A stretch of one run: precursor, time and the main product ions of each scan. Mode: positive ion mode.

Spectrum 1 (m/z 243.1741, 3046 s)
81.070 (4)
95.086 (6)
109.101 (3)
159.080 (3)
160.989 (3)
173.096 (100)
174.099 (11)
179.000 (5)
179.018 (3)
187.112 (10)
188.023 (6)
200.200 (5)
201.127 (3)
201.204 (26)
203.076 (7)
225.127 (4)
225.164 (5)
243.174 (94)

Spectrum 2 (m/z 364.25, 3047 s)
95.086 (4)
107.086 (2)
109.101 (2)
139.112 (3)
143.085 (3)
149.096 (6)
151.112 (2)
159.117 (5)
161.096 (15)
163.112 (6)
189.127 (3)
227.179 (3)
241.195 (3)
251.179 (5)
269.190 (13)
270.193 (2)
287.200 (100)
288.203 (18)

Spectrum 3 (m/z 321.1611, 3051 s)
173.096 (44)
174.099 (4)
187.111 (4)
215.143 (13)
233.072 (6)
243.174 (100)
244.177 (16)
267.174 (3)
303.150 (5)

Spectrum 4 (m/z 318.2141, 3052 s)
147.080 (2)
173.059 (5)
187.075 (3)
205.122 (3)
215.106 (100)
216.110 (29)
229.122 (8)
230.125 (2)
243.138 (3)
285.065 (5)
285.184 (18)
286.068 (3)
286.188 (8)
301.179 (3)
301.216 (3)

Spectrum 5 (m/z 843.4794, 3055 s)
184.073 (17)
293.186 (4)
311.198 (7)
337.176 (2)
355.187 (7)
371.234 (5)
389.245 (12)
397.214 (11)
415.224 (60)
416.228 (10)
433.235 (100)
434.239 (19)

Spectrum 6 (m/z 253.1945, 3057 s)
155.085 (3)
169.101 (4)
183.117 (100)
184.120 (12)
197.132 (11)
211.148 (3)
253.195 (34)

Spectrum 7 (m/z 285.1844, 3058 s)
147.080 (2)
173.059 (4)
187.075 (3)
205.122 (2)
215.106 (100)
216.110 (13)
229.122 (8)
243.138 (3)
257.189 (2)
285.184 (18)

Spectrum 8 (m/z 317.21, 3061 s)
173.059 (5)
187.075 (2)
205.122 (3)
215.106 (100)
216.109 (13)
229.122 (7)
243.137 (3)
285.184 (19)
286.188 (4)
299.200 (2)

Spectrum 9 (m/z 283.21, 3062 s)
95.086 (82)
109.101 (58)
121.101 (53)
145.101 (43)
171.080 (68)
187.111 (46)
189.127 (65)
195.117 (47)
199.148 (44)
209.132 (77)
213.091 (50)
213.127 (67)
215.106 (63)
227.143 (77)
241.158 (62)
255.210 (57)
265.158 (44)
265.195 (100)

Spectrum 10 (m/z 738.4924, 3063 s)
81.070 (2)
95.086 (5)
121.101 (2)
161.096 (3)
175.111 (3)
187.111 (2)
189.127 (4)
199.148 (2)
209.132 (3)
213.127 (3)
227.143 (3)
241.195 (2)
255.210 (8)
265.195 (8)
283.205 (42)
284.208 (7)
343.225 (100)
344.229 (15)

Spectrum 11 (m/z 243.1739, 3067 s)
95.086 (4)
105.070 (3)
171.116 (4)
173.096 (100)
173.132 (2)
174.099 (11)
183.117 (4)
187.111 (10)
201.127 (3)
225.163 (16)
226.167 (3)
243.174 (95)

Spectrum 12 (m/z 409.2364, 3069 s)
79.055 (54)
81.070 (65)
91.055 (100)
93.070 (50)
95.086 (63)
105.070 (94)
119.086 (50)
133.065 (65)
159.117 (54)
171.117 (66)
183.117 (87)
185.132 (48)
197.132 (49)
209.132 (54)
211.148 (68)
223.148 (54)
225.164 (96)
243.174 (49)

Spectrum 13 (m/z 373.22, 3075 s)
69.071 (88)
71.086 (40)
81.070 (63)
83.086 (55)
93.070 (41)
95.086 (74)
97.101 (65)
105.070 (52)
207.117 (40)
221.132 (44)
223.148 (100)
236.156 (74)
247.148 (67)
249.163 (52)
262.171 (64)
272.245 (49)
273.163 (43)
290.255 (41)

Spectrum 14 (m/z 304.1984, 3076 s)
161.060 (4)
197.132 (9)
202.135 (4)
215.107 (4)
217.122 (85)
218.125 (28)
228.151 (7)
229.122 (5)
230.130 (4)
243.138 (6)
255.174 (29)
256.177 (12)
270.197 (100)
271.201 (51)
272.204 (5)
285.185 (7)
286.192 (12)
287.196 (6)

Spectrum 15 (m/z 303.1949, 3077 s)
161.059 (3)
197.132 (9)
202.135 (3)
215.106 (3)
217.122 (80)
218.125 (10)
228.151 (5)
229.122 (5)
230.130 (4)
241.158 (3)
243.138 (5)
255.174 (25)
256.177 (4)
267.211 (3)
270.197 (100)
271.201 (19)
285.184 (7)
286.192 (12)

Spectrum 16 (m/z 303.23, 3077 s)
161.059 (4)
197.132 (9)
202.135 (3)
215.106 (3)
217.122 (80)
218.125 (11)
228.151 (5)
229.122 (5)
230.130 (4)
241.158 (3)
243.138 (5)
255.174 (25)
256.177 (4)
267.210 (3)
270.197 (100)
271.201 (20)
285.184 (6)
286.192 (12)

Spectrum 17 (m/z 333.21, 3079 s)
81.070 (2)
95.086 (2)
109.101 (3)
215.106 (15)
239.142 (4)
241.158 (2)
253.158 (48)
254.161 (8)
255.174 (2)
267.174 (3)
268.181 (100)
269.153 (5)
269.185 (19)
284.177 (5)
287.200 (2)
297.184 (2)
299.200 (10)
315.195 (9)

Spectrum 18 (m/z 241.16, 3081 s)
59.050 (3)
81.070 (2)
83.086 (3)
95.086 (3)
103.076 (4)
157.101 (3)
171.080 (100)
171.116 (6)
172.083 (9)
185.096 (8)
185.132 (6)
199.111 (6)
200.201 (57)
201.102 (3)
201.204 (5)
223.148 (5)
227.143 (4)
241.158 (67)

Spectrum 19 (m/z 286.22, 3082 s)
93.070 (2)
95.086 (2)
157.101 (2)
159.117 (2)
161.059 (6)
169.101 (2)
173.132 (3)
175.075 (5)
183.117 (4)
197.132 (6)
211.148 (5)
215.106 (2)
217.122 (77)
225.163 (3)
231.138 (100)
245.153 (30)
267.210 (15)
268.214 (6)

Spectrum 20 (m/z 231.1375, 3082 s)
69.071 (1)
95.086 (1)
109.101 (1)
115.039 (1)
129.018 (1)
133.050 (1)
157.049 (2)
157.101 (1)
160.974 (1)
161.059 (19)
162.062 (1)
163.075 (2)
175.075 (5)
185.132 (1)
189.091 (2)
213.127 (1)
215.106 (1)
231.138 (100)

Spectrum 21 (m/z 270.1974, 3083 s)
73.065 (3)
135.101 (3)
157.064 (10)
171.080 (8)
185.096 (3)
199.111 (20)
200.114 (4)
202.135 (20)
203.138 (3)
213.127 (14)
214.135 (4)
227.143 (15)
228.151 (12)
241.158 (9)
242.166 (4)
255.174 (100)
256.177 (15)
270.196 (41)

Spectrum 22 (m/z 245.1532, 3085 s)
81.070 (1)
95.086 (1)
171.117 (2)
172.082 (1)
173.096 (2)
174.099 (4)
175.075 (28)
175.111 (2)
176.078 (2)
181.088 (1)
185.132 (1)
189.091 (3)
199.148 (2)
209.132 (1)
227.106 (1)
227.143 (4)
227.179 (3)
245.153 (100)

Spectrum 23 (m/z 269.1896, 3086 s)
73.065 (6)
89.060 (4)
135.101 (7)
157.065 (8)
171.080 (5)
185.096 (2)
199.111 (20)
200.114 (3)
202.135 (6)
213.127 (17)
227.143 (16)
228.151 (5)
228.232 (2)
241.158 (6)
253.158 (5)
254.161 (3)
255.174 (38)
269.189 (100)

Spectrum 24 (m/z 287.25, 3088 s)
161.059 (7)
175.075 (7)
217.122 (68)
218.125 (9)
231.138 (100)
232.141 (14)
245.153 (28)
246.157 (4)

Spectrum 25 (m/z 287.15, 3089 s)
161.059 (7)
175.075 (6)
217.122 (72)
218.125 (7)
231.137 (100)
232.141 (12)
245.153 (33)
246.156 (5)

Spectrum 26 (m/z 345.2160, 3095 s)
81.070 (3)
95.086 (4)
183.116 (3)
197.132 (3)
205.122 (4)
211.111 (3)
215.106 (10)
225.127 (10)
229.122 (3)
239.142 (3)
239.179 (6)
249.163 (3)
255.174 (7)
267.174 (100)
268.177 (17)
282.278 (3)
285.184 (58)
286.188 (11)

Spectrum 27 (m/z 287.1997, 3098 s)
161.059 (6)
175.075 (5)
217.122 (72)
218.125 (10)
231.137 (100)
232.141 (13)
245.153 (30)
246.156 (5)
287.200 (69)

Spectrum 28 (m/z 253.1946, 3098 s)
141.070 (3)
155.085 (4)
169.101 (3)
183.117 (100)
184.120 (12)
197.132 (10)
211.148 (3)
253.195 (25)

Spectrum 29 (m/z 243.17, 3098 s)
81.070 (3)
95.086 (4)
159.117 (2)
173.096 (100)
173.132 (2)
174.099 (9)
183.117 (3)
187.111 (10)
197.133 (2)
201.127 (3)
201.204 (3)
225.127 (3)
225.163 (12)
243.174 (90)

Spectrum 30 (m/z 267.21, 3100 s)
81.070 (9)
183.080 (27)
187.111 (11)
197.096 (56)
197.132 (9)
199.111 (18)
211.111 (89)
212.120 (33)
213.128 (13)
224.119 (7)
225.127 (100)
225.163 (7)
226.135 (16)
238.135 (11)
239.143 (26)
252.150 (9)
253.158 (29)
267.209 (15)

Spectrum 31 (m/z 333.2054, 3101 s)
69.070 (9)
95.086 (6)
215.106 (16)
239.143 (6)
241.158 (6)
245.117 (8)
253.158 (62)
254.161 (11)
255.174 (9)
268.182 (100)
269.153 (5)
269.185 (19)
287.200 (6)
297.184 (23)
298.188 (7)
301.179 (35)
302.182 (6)
315.195 (15)

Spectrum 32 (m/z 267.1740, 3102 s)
81.070 (3)
98.984 (2)
183.080 (6)
187.111 (3)
197.096 (16)
197.132 (4)
199.111 (4)
211.111 (24)
212.120 (9)
213.128 (4)
225.127 (25)
225.163 (3)
226.135 (4)
238.135 (3)
239.143 (7)
252.150 (3)
253.158 (5)
267.174 (100)

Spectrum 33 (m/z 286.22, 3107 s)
159.117 (3)
161.059 (6)
175.075 (6)
217.122 (71)
231.137 (100)
245.153 (32)
267.210 (2)

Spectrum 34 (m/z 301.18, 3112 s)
95.086 (4)
109.101 (4)
133.101 (5)
159.117 (4)
173.132 (4)
183.117 (6)
185.132 (5)
199.148 (4)
231.101 (16)
255.210 (11)
265.158 (7)
265.195 (5)
269.044 (7)
283.060 (10)
283.169 (100)
283.203 (7)
284.172 (19)
301.179 (4)

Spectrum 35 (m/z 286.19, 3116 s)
95.086 (5)
107.086 (3)
109.101 (5)
159.117 (8)
161.059 (6)
175.075 (5)
197.132 (4)
215.106 (7)
217.122 (79)
229.122 (16)
229.158 (4)
230.125 (5)
231.138 (100)
243.138 (7)
245.153 (33)
267.174 (4)
267.210 (7)
286.188 (9)

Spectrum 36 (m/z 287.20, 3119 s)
81.070 (2)
95.086 (2)
109.101 (4)
161.059 (7)
175.075 (6)
217.122 (75)
218.125 (10)
230.125 (2)
231.137 (100)
232.141 (13)
245.153 (31)
246.156 (5)
269.190 (4)
287.200 (77)

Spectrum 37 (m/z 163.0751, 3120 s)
57.071 (6)
89.060 (10)
105.034 (100)
106.037 (5)
107.086 (2)
163.075 (42)

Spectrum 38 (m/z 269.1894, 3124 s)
83.086 (1)
145.064 (1)
157.064 (10)
171.080 (5)
185.096 (2)
189.127 (1)
199.111 (41)
200.115 (6)
213.127 (14)
214.132 (2)
215.143 (3)
227.142 (9)
228.149 (1)
241.158 (2)
254.166 (1)
269.189 (100)

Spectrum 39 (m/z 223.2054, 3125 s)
55.055 (4)
57.071 (3)
67.055 (3)
69.070 (10)
81.070 (6)
83.086 (10)
93.070 (4)
95.086 (6)
97.102 (4)
107.086 (3)
109.101 (4)
121.101 (4)
135.117 (4)
149.023 (100)
150.026 (7)
177.054 (12)
205.194 (4)
223.205 (6)

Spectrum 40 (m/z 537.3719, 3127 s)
157.064 (2)
199.111 (10)
213.127 (3)
227.143 (3)
269.189 (100)
270.193 (15)

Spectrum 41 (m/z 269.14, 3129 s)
83.086 (3)
145.065 (4)
157.065 (21)
171.080 (12)
185.096 (6)
187.112 (2)
189.127 (3)
199.111 (100)
200.115 (12)
213.127 (32)
214.132 (3)
215.143 (8)
227.143 (21)
228.150 (3)
241.158 (5)
254.166 (2)

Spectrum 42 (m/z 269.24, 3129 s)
83.086 (3)
145.065 (4)
157.065 (22)
158.068 (2)
171.080 (12)
185.096 (6)
189.127 (3)
199.111 (100)
200.115 (13)
213.127 (32)
214.132 (3)
214.134 (3)
215.143 (8)
227.143 (21)
228.148 (3)
241.158 (6)
254.166 (2)

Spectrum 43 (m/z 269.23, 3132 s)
55.055 (2)
83.086 (4)
145.065 (3)
157.064 (22)
158.068 (2)
171.080 (12)
185.096 (6)
187.112 (2)
189.127 (3)
199.111 (100)
200.115 (14)
213.127 (30)
214.131 (4)
215.143 (8)
227.143 (21)
228.146 (3)
241.158 (7)
254.166 (2)

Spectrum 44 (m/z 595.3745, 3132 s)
81.070 (3)
269.189 (13)
270.193 (3)
285.183 (2)
291.171 (100)
292.175 (12)
309.182 (74)
310.185 (9)

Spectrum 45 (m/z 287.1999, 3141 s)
69.071 (5)
81.070 (4)
95.086 (7)
109.101 (7)
161.060 (8)
175.075 (5)
199.111 (8)
217.122 (70)
218.125 (9)
231.138 (100)
232.141 (12)
245.153 (27)
246.157 (5)
258.193 (8)
269.044 (6)
269.190 (16)
269.227 (5)
287.200 (81)

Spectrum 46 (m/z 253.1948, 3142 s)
141.070 (3)
155.085 (3)
169.101 (3)
183.117 (100)
184.120 (11)
197.132 (11)
211.148 (2)
253.195 (22)

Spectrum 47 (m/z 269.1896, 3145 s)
55.055 (1)
83.086 (1)
145.065 (1)
157.065 (8)
158.068 (1)
171.080 (5)
185.096 (2)
187.111 (1)
189.127 (1)
199.111 (38)
200.115 (4)
213.127 (12)
214.134 (1)
215.143 (3)
227.143 (8)
228.146 (1)
241.158 (2)
269.189 (100)

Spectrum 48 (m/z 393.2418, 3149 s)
81.070 (71)
91.055 (60)
95.086 (51)
105.070 (91)
119.086 (56)
133.065 (60)
149.023 (57)
157.101 (48)
159.117 (51)
171.117 (75)
183.117 (75)
185.132 (52)
203.143 (72)
209.132 (54)
223.148 (63)
225.163 (100)
243.174 (53)
249.163 (52)

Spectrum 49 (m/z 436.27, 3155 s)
81.070 (2)
95.086 (3)
109.101 (2)
121.101 (3)
135.080 (2)
205.086 (13)
233.190 (15)
271.205 (2)
281.189 (6)
299.200 (100)
300.203 (18)
359.220 (5)

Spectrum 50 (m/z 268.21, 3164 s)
83.086 (4)
145.101 (4)
157.064 (20)
157.101 (4)
171.080 (12)
183.117 (5)
185.096 (7)
197.132 (14)
198.135 (4)
199.111 (100)
211.148 (10)
213.127 (31)
214.135 (4)
215.143 (8)
227.142 (23)
228.150 (4)
241.158 (7)
268.213 (10)

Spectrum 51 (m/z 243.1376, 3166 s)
81.070 (4)
95.086 (10)
109.101 (2)
173.096 (90)
173.132 (2)
174.099 (9)
187.112 (2)
187.148 (4)
215.143 (3)
225.127 (5)
243.137 (100)

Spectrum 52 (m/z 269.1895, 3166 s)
83.086 (2)
145.064 (2)
157.064 (9)
171.080 (5)
185.096 (3)
189.127 (1)
198.135 (2)
199.111 (43)
200.114 (6)
212.151 (1)
213.127 (13)
214.131 (2)
215.143 (3)
227.142 (9)
228.149 (2)
241.085 (2)
241.158 (2)
269.189 (100)

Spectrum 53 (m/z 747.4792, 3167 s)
184.073 (3)
223.148 (4)
225.164 (4)
307.203 (8)
325.213 (14)
385.234 (100)
386.238 (13)

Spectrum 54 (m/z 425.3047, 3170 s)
69.071 (16)
83.086 (6)
95.086 (3)
173.096 (3)
201.127 (4)
217.122 (4)
227.142 (3)
255.137 (3)
265.158 (8)
281.153 (4)
283.169 (4)
325.213 (8)
367.224 (7)
383.219 (3)
385.234 (100)
407.294 (22)
408.297 (5)
425.305 (4)

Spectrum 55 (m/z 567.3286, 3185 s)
55.030 (2)
86.097 (1)
90.056 (2)
113.977 (3)
131.143 (1)
134.065 (1)
148.867 (2)
253.158 (2)
267.172 (2)
269.190 (3)
284.103 (12)
291.777 (2)
455.896 (2)
492.784 (2)
522.620 (2)
567.328 (100)

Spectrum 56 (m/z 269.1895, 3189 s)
73.065 (1)
83.086 (2)
135.101 (1)
145.065 (1)
157.065 (9)
171.080 (5)
185.096 (2)
189.127 (1)
199.111 (39)
200.115 (5)
213.127 (12)
214.132 (1)
215.143 (3)
227.143 (8)
228.150 (1)
228.232 (3)
241.158 (2)
269.190 (100)

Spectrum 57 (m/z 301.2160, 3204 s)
199.148 (6)
211.111 (11)
215.106 (12)
225.127 (18)
227.143 (8)
229.122 (21)
239.143 (10)
239.179 (8)
243.138 (9)
243.174 (9)
245.117 (10)
257.190 (14)
267.174 (58)
269.044 (7)
283.059 (12)
283.169 (8)
285.184 (100)
301.215 (19)

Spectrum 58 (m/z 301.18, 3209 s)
185.132 (5)
199.148 (10)
211.111 (12)
215.106 (12)
225.127 (19)
229.122 (21)
239.143 (10)
239.179 (8)
243.138 (8)
243.174 (9)
245.117 (6)
255.210 (12)
257.189 (14)
267.174 (59)
283.059 (9)
283.169 (4)
285.184 (100)
301.179 (6)

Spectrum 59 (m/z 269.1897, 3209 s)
73.065 (2)
83.086 (1)
135.102 (2)
157.065 (8)
171.080 (5)
185.096 (2)
199.111 (38)
200.115 (4)
213.127 (13)
214.133 (1)
215.143 (3)
227.143 (9)
228.151 (2)
228.232 (31)
229.235 (3)
241.158 (2)
255.174 (2)
269.190 (100)

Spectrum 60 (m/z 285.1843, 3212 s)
173.060 (9)
183.117 (8)
185.096 (7)
187.112 (6)
197.132 (7)
203.106 (7)
211.111 (26)
215.106 (27)
225.127 (31)
229.122 (32)
239.143 (17)
239.179 (12)
243.138 (14)
243.174 (13)
257.190 (17)
267.174 (63)
268.178 (10)
285.184 (100)

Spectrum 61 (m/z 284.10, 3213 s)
173.060 (12)
183.117 (13)
185.096 (9)
197.132 (9)
203.106 (10)
211.111 (37)
215.106 (39)
225.127 (47)
229.122 (46)
239.143 (25)
239.179 (17)
242.238 (9)
243.138 (21)
243.174 (21)
257.190 (29)
267.174 (100)
269.080 (13)
284.104 (39)

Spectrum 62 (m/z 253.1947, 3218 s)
57.071 (2)
169.101 (2)
183.116 (100)
184.120 (11)
197.132 (8)
253.194 (27)

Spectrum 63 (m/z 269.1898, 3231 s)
73.065 (2)
83.086 (2)
135.101 (1)
145.065 (1)
157.065 (8)
171.080 (5)
185.096 (2)
199.111 (38)
200.115 (5)
213.127 (13)
214.131 (2)
215.143 (3)
227.143 (8)
228.232 (6)
241.158 (2)
253.158 (5)
254.161 (3)
269.189 (100)

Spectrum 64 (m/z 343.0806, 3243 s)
189.127 (3)
283.059 (100)
283.168 (6)
283.262 (13)
284.063 (15)
284.266 (3)

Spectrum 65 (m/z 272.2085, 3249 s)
145.065 (8)
159.080 (5)
201.127 (27)
202.130 (8)
215.143 (100)
216.146 (36)
217.149 (2)
229.158 (30)
230.162 (11)
272.208 (23)

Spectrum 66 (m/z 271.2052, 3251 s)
145.065 (6)
159.080 (4)
201.127 (23)
202.130 (3)
215.143 (100)
216.146 (13)
229.158 (29)
230.162 (4)
271.205 (53)

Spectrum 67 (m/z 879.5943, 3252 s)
184.073 (11)
375.250 (13)
417.261 (16)
435.271 (97)
436.275 (16)
467.313 (100)
468.316 (19)

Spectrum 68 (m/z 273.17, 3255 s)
146.068 (1)
201.127 (3)
202.131 (12)
213.112 (1)
215.128 (3)
215.143 (13)
216.146 (52)
217.149 (7)
229.158 (3)
230.162 (16)
231.165 (2)
273.167 (100)

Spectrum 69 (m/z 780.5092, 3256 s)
57.071 (3)
71.086 (4)
85.102 (2)
86.097 (9)
87.045 (3)
89.060 (3)
103.039 (68)
121.065 (3)
125.000 (2)
147.065 (2)
147.080 (3)
165.091 (3)
184.073 (100)
185.077 (10)
247.205 (10)
291.231 (7)

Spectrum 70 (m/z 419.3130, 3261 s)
419.277 (11)
419.313 (100)

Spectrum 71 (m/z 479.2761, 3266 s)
72.944 (2)
107.086 (2)
109.101 (2)
113.975 (2)
148.865 (2)
223.063 (12)
229.083 (3)
269.189 (8)
281.051 (3)
299.061 (3)
325.212 (16)
353.207 (30)
354.210 (7)
371.218 (96)
372.221 (16)
393.296 (21)
394.300 (10)
479.276 (100)

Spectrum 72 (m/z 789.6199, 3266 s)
184.073 (11)
393.297 (21)
394.299 (4)
419.313 (100)
420.316 (18)

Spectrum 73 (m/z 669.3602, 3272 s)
72.945 (6)
90.056 (9)
97.102 (6)
104.107 (6)
105.070 (8)
113.118 (6)
113.972 (8)
113.976 (8)
141.942 (7)
193.871 (7)
201.016 (7)
291.775 (11)
299.109 (7)
393.294 (8)
455.896 (12)
455.924 (8)
644.551 (8)
669.357 (100)

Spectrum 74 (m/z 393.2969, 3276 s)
57.071 (9)
71.086 (10)
85.102 (6)
151.075 (40)
163.075 (12)
165.091 (10)
177.091 (12)
179.106 (3)
187.111 (4)
191.106 (8)
201.127 (5)
205.122 (7)
215.143 (5)
219.137 (4)
229.158 (4)
233.153 (4)
243.174 (3)
393.296 (100)

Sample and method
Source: Aspergillus wentii
MS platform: Q Exactive
Study: FAC-MS A terreus
